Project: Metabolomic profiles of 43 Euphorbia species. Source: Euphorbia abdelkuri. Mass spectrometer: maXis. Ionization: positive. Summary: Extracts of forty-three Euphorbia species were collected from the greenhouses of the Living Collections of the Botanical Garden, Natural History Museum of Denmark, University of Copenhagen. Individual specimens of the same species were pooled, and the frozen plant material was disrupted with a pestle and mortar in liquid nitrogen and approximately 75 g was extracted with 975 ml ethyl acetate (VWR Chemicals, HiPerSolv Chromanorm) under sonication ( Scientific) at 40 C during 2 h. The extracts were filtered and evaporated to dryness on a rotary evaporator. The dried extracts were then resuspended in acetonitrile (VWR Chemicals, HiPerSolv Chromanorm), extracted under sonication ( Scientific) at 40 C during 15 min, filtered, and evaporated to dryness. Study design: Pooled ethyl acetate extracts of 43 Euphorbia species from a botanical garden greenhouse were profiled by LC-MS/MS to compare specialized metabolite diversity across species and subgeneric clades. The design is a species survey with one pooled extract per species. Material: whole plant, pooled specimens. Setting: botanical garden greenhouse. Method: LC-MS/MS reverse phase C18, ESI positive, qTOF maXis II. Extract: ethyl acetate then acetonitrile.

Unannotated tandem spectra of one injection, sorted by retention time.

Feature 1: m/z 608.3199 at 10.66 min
mz_values: [131.0489, 139.1480, 159.0817, 175.0765, 183.1153, 199.1131, 207.1181, 209.1333, 211.1122, 221.1326, 225.1267, 227.1060, 235.1093, 237.1266, 239.1072, 239.1463, 239.1754, 249.1640, 253.1203, 267.1751, 268.1753, 277.1602, 295.1689, 296.1702, 313.1761, 337.1779, 355.1908, 365.2100, 383.2209, 409.3477]
intensity_values: [31, 4, 4, 4, 5, 4, 5, 5, 8, 5, 10, 5, 8, 9, 7, 5, 7, 11, 9, 32, 5, 28, 100, 14, 31, 6, 7, 8, 13, 4]

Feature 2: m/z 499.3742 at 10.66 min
mz_values: [109.1001, 135.1194, 187.1480, 189.1620, 191.1794, 203.1788, 219.1693, 403.3303, 421.3472, 422.3500, 439.3579, 440.3583, 463.3520, 465.3575, 481.3676, 482.3741, 483.3430, 499.3788]
intensity_values: [13, 4, 5, 14, 11, 5, 5, 6, 100, 21, 42, 10, 4, 4, 41, 7, 7, 62]

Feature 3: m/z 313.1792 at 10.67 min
mz_values: [105.0689, 119.0846, 123.0415, 123.0804, 128.0625, 145.0999, 147.0827, 154.0887, 156.0893, 159.0798, 163.1060, 171.0794, 173.0966, 179.0756, 179.0857, 181.0993, 183.1164, 191.0781, 192.0956, 193.1047, 194.1094, 195.0762, 197.0927, 197.1276, 199.0680, 207.1152, 211.1060, 213.1162, 223.1417, 225.1524, 229.1239, 233.1306, 251.1457, 253.1141, 267.1700, 295.1715]
intensity_values: [54, 37, 64, 68, 41, 33, 45, 33, 41, 60, 68, 82, 58, 36, 50, 38, 64, 38, 100, 37, 38, 38, 53, 50, 36, 91, 57, 33, 39, 34, 35, 35, 33, 41, 34, 57]

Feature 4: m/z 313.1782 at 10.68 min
mz_values: [105.0711, 109.1000, 119.0885, 123.0799, 133.1070, 135.1164, 145.1036, 149.0622, 149.1328, 157.0995, 163.1089, 169.0945, 171.0786, 171.1241, 173.0991, 173.1299, 181.1035, 183.1129, 185.1359, 191.1047, 193.0968, 197.1246, 199.0659, 199.1156, 207.1140, 211.1111, 224.0846, 234.1375, 239.1079, 253.1147, 253.1520, 253.1635, 267.1685, 277.1508, 295.1718, 313.1743]
intensity_values: [12, 11, 14, 14, 12, 10, 18, 15, 14, 10, 12, 13, 29, 14, 16, 16, 12, 14, 11, 13, 10, 16, 11, 10, 30, 13, 12, 10, 14, 22, 14, 11, 10, 11, 19, 100]

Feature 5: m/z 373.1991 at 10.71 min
mz_values: [95.0863, 109.1031, 121.0992, 123.0443, 123.0807, 133.1014, 135.1151, 147.0832, 149.0937, 163.1488, 173.0924, 189.1293, 199.1110, 217.1223, 225.1269, 247.2430, 253.1208, 265.2524, 267.1738, 277.1566, 283.2624, 295.1680, 296.1708, 313.1786, 314.1804, 339.2903, 355.1914, 357.2966]
intensity_values: [4, 5, 7, 4, 10, 5, 6, 4, 5, 4, 4, 5, 11, 39, 11, 16, 6, 41, 12, 10, 5, 59, 6, 100, 16, 26, 7, 12]

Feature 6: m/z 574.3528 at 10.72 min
mz_values: [83.0486, 161.0599, 175.0757, 199.1101, 207.1177, 211.1090, 225.1269, 227.1072, 237.1263, 239.1066, 239.1408, 239.1792, 249.1629, 253.1212, 267.1740, 273.1099, 277.1582, 285.1839, 295.1693, 296.1705, 313.1799, 355.1890]
intensity_values: [4, 5, 4, 4, 4, 7, 8, 6, 9, 7, 6, 5, 7, 7, 32, 4, 15, 5, 100, 16, 29, 8]

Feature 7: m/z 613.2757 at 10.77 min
mz_values: [207.1155, 223.0749, 225.1234, 249.1609, 267.1751, 277.1582, 295.1682, 313.1798, 314.1834, 355.1864, 613.2827]
intensity_values: [5, 31, 4, 4, 7, 4, 16, 100, 11, 8, 6]

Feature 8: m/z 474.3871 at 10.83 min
mz_values: [95.0862, 109.1002, 163.1510, 175.1470, 187.1492, 189.1634, 191.1787, 201.1646, 203.1774, 205.1938, 207.1732, 217.1934, 221.1508, 249.1837, 367.2973, 385.3084, 397.3118, 398.3107, 421.3452, 422.3499, 438.3449, 439.3560, 440.3596, 455.3535, 456.3532, 457.3650, 458.3704]
intensity_values: [5, 4, 4, 4, 5, 9, 24, 5, 5, 4, 6, 7, 7, 8, 6, 4, 24, 6, 21, 7, 8, 100, 27, 8, 15, 78, 12]

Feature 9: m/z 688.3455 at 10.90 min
mz_values: [83.0479, 143.0868, 145.1040, 155.0840, 161.0954, 171.0789, 183.0802, 184.0845, 189.0894, 195.1144, 201.0940, 209.0929, 223.1116, 227.1069, 247.1480, 249.1167, 251.1020, 251.1413, 265.1577, 269.1517, 275.1438, 283.1692, 293.1532, 311.1631, 312.1675, 353.1747, 393.2061, 411.2151, 493.2357, 553.2577, 611.3004, 612.2955]
intensity_values: [4, 7, 5, 28, 15, 5, 89, 7, 7, 7, 7, 5, 6, 5, 9, 7, 6, 7, 25, 4, 10, 14, 47, 100, 14, 4, 4, 4, 5, 5, 15, 6]

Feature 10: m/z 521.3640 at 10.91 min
mz_values: [267.1742, 295.1700, 296.1721, 313.1792, 314.1824, 403.3197, 503.3366]
intensity_values: [5, 12, 5, 100, 49, 6, 4]

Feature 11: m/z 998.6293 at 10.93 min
mz_values: [95.0848, 109.1017, 119.0849, 121.1016, 127.1110, 139.1118, 155.1073, 163.0606, 209.1182, 229.1425, 239.1331, 239.1597, 239.2399, 241.1438, 255.1588, 259.2074, 267.1554, 275.2005, 283.1540, 313.2717, 314.2792, 349.2438, 453.3540, 467.3697, 468.3735, 479.3679, 521.3820, 587.4669, 589.4772, 590.4752, 605.4684, 606.4832]
intensity_values: [6, 9, 5, 5, 4, 8, 11, 5, 6, 25, 5, 4, 5, 35, 8, 10, 5, 6, 13, 100, 11, 10, 4, 54, 8, 11, 8, 5, 20, 5, 7, 7]

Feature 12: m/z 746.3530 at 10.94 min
mz_values: [83.0481, 121.0275, 123.0808, 133.1018, 135.0811, 143.0844, 151.0755, 161.0935, 173.0947, 175.0782, 185.0965, 189.0883, 195.1157, 197.0953, 197.1271, 215.1098, 223.0765, 223.1110, 233.1305, 237.1635, 241.0878, 247.1527, 251.1070, 251.1427, 255.1720, 265.1582, 267.1387, 275.1411, 283.1652, 293.1536, 294.1565, 311.1629, 312.1626, 353.1698, 393.2057, 411.2132]
intensity_values: [8, 41, 6, 6, 7, 10, 6, 18, 5, 7, 6, 9, 11, 8, 6, 8, 8, 9, 7, 15, 6, 7, 6, 7, 7, 37, 10, 22, 18, 58, 8, 100, 9, 7, 10, 7]

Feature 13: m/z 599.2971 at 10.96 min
mz_values: [115.0536, 207.1157, 209.0951, 211.1091, 225.1258, 249.1644, 251.1414, 253.1240, 267.1720, 277.1584, 295.1678, 313.1792, 314.1805, 355.1885, 599.3020]
intensity_values: [22, 6, 9, 5, 7, 5, 6, 4, 11, 5, 22, 100, 12, 5, 8]

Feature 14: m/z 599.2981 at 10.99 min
mz_values: [115.0532, 207.1176, 209.0965, 211.1123, 225.1277, 249.1615, 251.1404, 253.1226, 267.1740, 277.1566, 295.1695, 313.1795, 314.1823, 355.1879, 599.2952]
intensity_values: [19, 5, 8, 4, 5, 5, 6, 4, 10, 5, 20, 100, 12, 5, 13]

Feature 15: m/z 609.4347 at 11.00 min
mz_values: [157.1010, 159.1167, 173.0437, 173.1333, 191.0550, 383.3657, 393.3506, 394.3534, 411.3616, 412.3648, 429.3712, 430.3728]
intensity_values: [5, 5, 5, 5, 5, 9, 54, 11, 100, 19, 22, 4]

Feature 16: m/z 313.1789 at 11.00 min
mz_values: [79.0575, 93.0689, 105.0669, 107.0855, 109.1024, 123.0770, 133.1083, 143.0851, 143.1092, 147.0875, 149.1022, 156.0967, 163.1142, 175.1136, 180.0967, 184.0908, 191.0794, 191.1122, 192.0904, 197.1281, 207.1162, 208.0818, 208.1212, 209.0991, 209.1321, 213.0905, 223.1060, 224.1216, 225.1250, 239.1424, 239.1785, 243.1368, 252.1436, 267.1725, 295.1677, 313.1815]
intensity_values: [14, 13, 33, 17, 17, 18, 16, 14, 21, 25, 17, 14, 27, 26, 12, 13, 15, 15, 25, 19, 31, 14, 15, 17, 23, 18, 14, 17, 27, 13, 17, 16, 16, 38, 35, 100]

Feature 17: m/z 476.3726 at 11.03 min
mz_values: [191.1792, 209.1531, 399.3256, 400.3280, 459.3469, 476.3736]
intensity_values: [35, 13, 100, 17, 7, 6]

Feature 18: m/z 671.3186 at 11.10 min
mz_values: [83.0502, 155.0845, 161.0951, 175.0770, 183.0799, 184.0839, 235.1469, 247.1487, 249.1654, 259.1422, 265.1603, 275.1404, 277.1579, 283.1690, 293.1515, 295.1673, 311.1638, 312.1676, 337.1817, 377.2052, 537.2516, 611.2966, 637.3100]
intensity_values: [5, 34, 9, 4, 100, 9, 6, 5, 12, 4, 12, 9, 23, 11, 26, 10, 45, 4, 5, 4, 6, 7, 17]

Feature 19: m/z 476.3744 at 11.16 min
mz_values: [95.0844, 191.1795, 203.1789, 205.1951, 209.1532, 217.1963, 399.3251, 400.3287, 423.3589, 441.3627, 458.3755, 459.3500, 476.3719]
intensity_values: [4, 42, 4, 5, 14, 4, 100, 17, 6, 17, 7, 19, 13]

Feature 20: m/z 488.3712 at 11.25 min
mz_values: [109.1013, 137.1337, 149.1333, 163.0735, 175.1481, 177.1599, 191.1792, 205.1936, 273.2556, 289.1819, 409.3475, 410.3338, 419.3501, 425.3394, 435.3231, 439.3284, 453.3359, 454.3350, 471.3457, 472.3481, 488.3733]
intensity_values: [5, 6, 5, 7, 4, 5, 8, 7, 7, 5, 5, 4, 6, 15, 14, 6, 96, 17, 100, 20, 86]

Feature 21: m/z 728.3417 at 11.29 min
mz_values: [105.0335, 161.0969, 189.0913, 223.0749, 224.0786, 241.0863, 265.1576, 275.1394, 283.1675, 293.1516, 311.1631, 312.1678, 371.1840, 551.2345, 651.2985]
intensity_values: [5, 9, 5, 100, 8, 9, 10, 6, 7, 22, 52, 6, 4, 4, 11]

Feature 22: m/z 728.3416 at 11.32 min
mz_values: [105.0333, 161.0961, 189.0907, 223.0756, 224.0781, 241.0859, 265.1580, 275.1393, 283.1682, 293.1525, 311.1632, 312.1656, 371.1842, 533.2308, 551.2413, 651.2933, 652.2966]
intensity_values: [5, 9, 5, 100, 10, 8, 11, 5, 8, 25, 58, 8, 5, 5, 5, 18, 5]

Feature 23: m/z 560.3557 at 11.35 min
mz_values: [225.1272, 253.1226, 267.1731, 277.1586, 295.1683, 313.1797, 314.1820]
intensity_values: [4, 4, 12, 5, 29, 100, 17]

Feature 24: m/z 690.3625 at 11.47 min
mz_values: [123.0827, 145.0988, 155.0856, 161.0972, 171.0809, 173.0954, 175.0731, 183.0794, 184.0847, 189.0903, 195.1152, 201.0896, 227.1102, 247.1489, 249.1200, 251.1414, 265.1598, 275.1418, 283.1696, 293.1516, 311.1627, 312.1693, 313.2739, 329.1725, 371.1885, 413.2311, 493.3822, 613.3100, 614.3149]
intensity_values: [4, 7, 27, 12, 5, 5, 5, 100, 10, 5, 5, 6, 6, 7, 7, 5, 15, 6, 13, 44, 71, 6, 8, 4, 7, 4, 4, 19, 7]

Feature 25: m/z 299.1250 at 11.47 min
mz_values: [99.0832, 109.1388, 114.9608, 130.9389, 147.0401, 148.9484, 153.0076, 187.0005, 188.0006, 250.9634]
intensity_values: [5, 4, 6, 100, 7, 14, 7, 98, 5, 5]

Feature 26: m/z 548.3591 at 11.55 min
mz_values: [267.1725, 277.1588, 295.1679, 313.1791, 314.1837]
intensity_values: [12, 5, 26, 100, 11]

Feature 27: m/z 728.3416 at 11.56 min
mz_values: [105.0331, 145.1006, 161.0956, 189.0913, 223.0757, 224.0782, 241.0854, 249.1128, 265.1580, 275.1390, 283.1685, 293.1533, 311.1640, 312.1678, 371.1837, 551.2429, 651.2924, 652.2956]
intensity_values: [5, 4, 12, 6, 100, 10, 6, 5, 12, 6, 9, 26, 59, 7, 6, 5, 19, 5]

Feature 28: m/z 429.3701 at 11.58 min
mz_values: [95.0847, 107.0851, 109.1012, 121.1030, 123.1144, 133.0997, 135.1140, 137.1287, 141.0891, 149.1328, 161.1293, 163.1474, 175.1479, 177.1623, 179.1456, 189.1629, 191.1799, 192.1815, 203.1779, 205.1934, 207.1737, 217.1968, 221.1852, 231.2104, 247.2056, 257.2296, 271.2343, 367.3356, 369.3169, 393.3493, 395.3268, 410.3516, 411.3605, 412.3617, 413.3386, 429.3662]
intensity_values: [11, 9, 9, 8, 13, 8, 16, 7, 8, 14, 8, 62, 7, 18, 8, 24, 41, 12, 42, 9, 26, 8, 13, 9, 6, 6, 11, 9, 7, 27, 15, 7, 100, 24, 15, 76]

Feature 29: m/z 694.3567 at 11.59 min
mz_values: [161.0954, 189.0910, 190.0938, 207.1017, 247.1490, 265.1584, 275.1436, 283.1701, 293.1526, 311.1643, 312.1679, 353.1743, 617.3107, 618.3074]
intensity_values: [12, 100, 8, 5, 5, 12, 5, 8, 24, 47, 4, 5, 15, 4]

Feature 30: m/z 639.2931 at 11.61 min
mz_values: [105.0329, 221.0960, 225.1244, 249.0904, 267.1749, 295.1684, 313.1783, 314.1825, 355.1890, 639.2990]
intensity_values: [4, 13, 5, 19, 8, 17, 100, 13, 6, 5]

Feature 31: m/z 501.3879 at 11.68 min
mz_values: [109.0985, 121.1001, 149.1329, 159.1174, 187.1470, 191.1766, 201.1614, 203.1408, 203.1800, 213.1655, 227.1788, 247.1694, 251.2002, 279.2279, 281.2226, 283.2420, 345.2774, 405.3478, 407.3285, 423.3591, 424.3589, 425.3402, 433.3078, 434.3119, 441.3694, 442.3733, 451.3208, 452.3221, 453.3278, 467.3394, 469.3258, 470.3361, 483.3502, 484.3471, 485.3492, 501.3900]
intensity_values: [13, 9, 7, 10, 24, 9, 15, 7, 14, 14, 13, 14, 18, 13, 10, 11, 9, 39, 8, 97, 19, 11, 17, 12, 73, 13, 20, 17, 7, 8, 17, 15, 44, 34, 30, 100]

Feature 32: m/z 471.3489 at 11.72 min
mz_values: [95.0859, 109.1008, 121.1015, 137.1320, 147.1195, 149.1311, 159.1149, 161.1342, 163.1480, 175.1453, 177.1608, 189.1635, 191.1794, 201.1668, 203.1808, 205.1582, 205.1928, 215.1765, 217.1934, 219.1760, 229.1582, 233.1525, 247.1699, 407.3277, 411.3221, 419.3315, 425.3341, 435.3249, 436.3362, 437.3411, 437.3994, 439.3398, 453.3355, 454.3407, 455.3490, 471.3483]
intensity_values: [6, 6, 5, 5, 4, 5, 4, 6, 7, 6, 4, 5, 16, 4, 5, 6, 13, 4, 11, 4, 5, 7, 9, 5, 6, 12, 4, 20, 7, 100, 5, 4, 67, 26, 80, 66]

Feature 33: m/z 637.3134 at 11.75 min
mz_values: [107.0882, 109.1025, 115.0530, 116.0548, 131.0484, 159.1137, 161.0947, 173.0969, 175.0759, 181.1046, 191.1770, 195.1147, 199.1078, 209.0948, 210.0991, 223.1557, 227.1065, 237.1614, 249.1567, 265.1602, 267.1754, 275.1242, 283.1685, 293.1509, 294.1572, 301.1804, 311.1640, 319.1853, 383.3333, 401.3368, 637.3093]
intensity_values: [4, 7, 100, 6, 11, 8, 4, 4, 7, 9, 5, 6, 5, 35, 4, 4, 7, 7, 4, 8, 4, 5, 5, 36, 4, 5, 21, 5, 5, 6, 19]

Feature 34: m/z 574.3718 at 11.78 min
mz_values: [139.1111, 147.0812, 159.0770, 171.1144, 173.0928, 175.0789, 195.1124, 199.1085, 209.1253, 211.1132, 225.1284, 227.1036, 231.1030, 237.1281, 239.1046, 239.1434, 239.1832, 249.1598, 253.1225, 265.1469, 267.1730, 268.1761, 277.1557, 283.1546, 285.1855, 295.1671, 296.1749, 297.1836, 313.1770, 313.2744, 314.1778, 337.1796, 355.1914, 425.3669, 497.3557, 521.3856]
intensity_values: [5, 7, 5, 6, 6, 10, 6, 5, 6, 5, 7, 9, 16, 9, 8, 6, 9, 7, 10, 11, 27, 5, 18, 24, 11, 100, 7, 6, 55, 16, 8, 14, 18, 5, 5, 14]

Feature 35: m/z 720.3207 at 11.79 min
mz_values: [95.0832, 111.0766, 115.0540, 116.0562, 171.1177, 211.1045, 311.1641, 312.1634, 313.1697, 333.1453, 334.1520, 365.1691, 366.1713, 393.1643, 394.1689, 532.2498, 559.2441, 560.2455, 619.2682, 619.3432, 620.2665, 620.3453, 621.2658, 720.3182]
intensity_values: [3, 2, 3, 3, 2, 2, 6, 2, 2, 13, 2, 3, 2, 38, 15, 2, 19, 13, 45, 2, 31, 2, 6, 100]

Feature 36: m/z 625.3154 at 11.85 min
mz_values: [107.0478, 131.0485, 141.0692, 207.1147, 225.1265, 235.1104, 249.1641, 253.1209, 267.1751, 277.1569, 295.1679, 313.1777, 314.1820, 355.1918, 625.3092]
intensity_values: [5, 5, 8, 4, 6, 18, 5, 4, 7, 5, 19, 100, 9, 6, 10]

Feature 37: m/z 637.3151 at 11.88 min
mz_values: [115.0533, 116.0550, 131.0509, 157.1009, 181.1013, 195.1171, 209.0954, 209.1250, 237.1674, 247.1440, 265.1571, 266.1612, 267.1415, 275.1273, 275.1378, 293.1559, 311.1640, 383.3222, 537.2706, 637.3157]
intensity_values: [100, 5, 8, 4, 10, 6, 31, 4, 4, 4, 17, 5, 4, 6, 5, 29, 21, 13, 6, 16]

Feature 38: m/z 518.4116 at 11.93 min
mz_values: [95.0858, 125.0967, 135.1140, 143.1056, 147.1178, 159.1149, 187.1469, 189.1606, 191.1799, 201.1623, 203.1794, 205.1543, 211.1675, 215.1784, 217.1559, 233.1891, 245.1340, 313.2715, 381.3123, 405.3481, 423.3604, 424.3631, 441.3427, 442.3391, 483.3695, 501.3923, 502.3939]
intensity_values: [4, 6, 4, 9, 5, 6, 7, 6, 15, 5, 6, 4, 7, 6, 4, 10, 5, 7, 6, 9, 41, 10, 27, 5, 19, 100, 22]

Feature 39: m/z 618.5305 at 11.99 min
mz_values: [121.1013, 161.1323, 163.1486, 175.1470, 179.1418, 191.1773, 203.1817, 205.1955, 217.1949, 309.1498, 365.3196, 383.3296, 384.3328, 401.3382, 418.3655]
intensity_values: [5, 9, 7, 7, 4, 14, 8, 5, 4, 6, 15, 100, 24, 18, 9]

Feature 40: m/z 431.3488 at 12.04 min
mz_values: [95.0843, 119.0864, 135.1187, 163.1458, 177.1622, 191.1767, 193.1203, 205.1927, 219.1366, 219.2094, 237.1501, 271.2398, 363.3240, 364.3259, 395.3482, 396.3442, 397.3050, 397.3503, 412.3667, 413.3399, 414.3440, 415.3201, 431.3496]
intensity_values: [8, 6, 4, 4, 7, 5, 5, 8, 9, 4, 4, 4, 10, 6, 9, 6, 13, 4, 5, 100, 28, 51, 92]
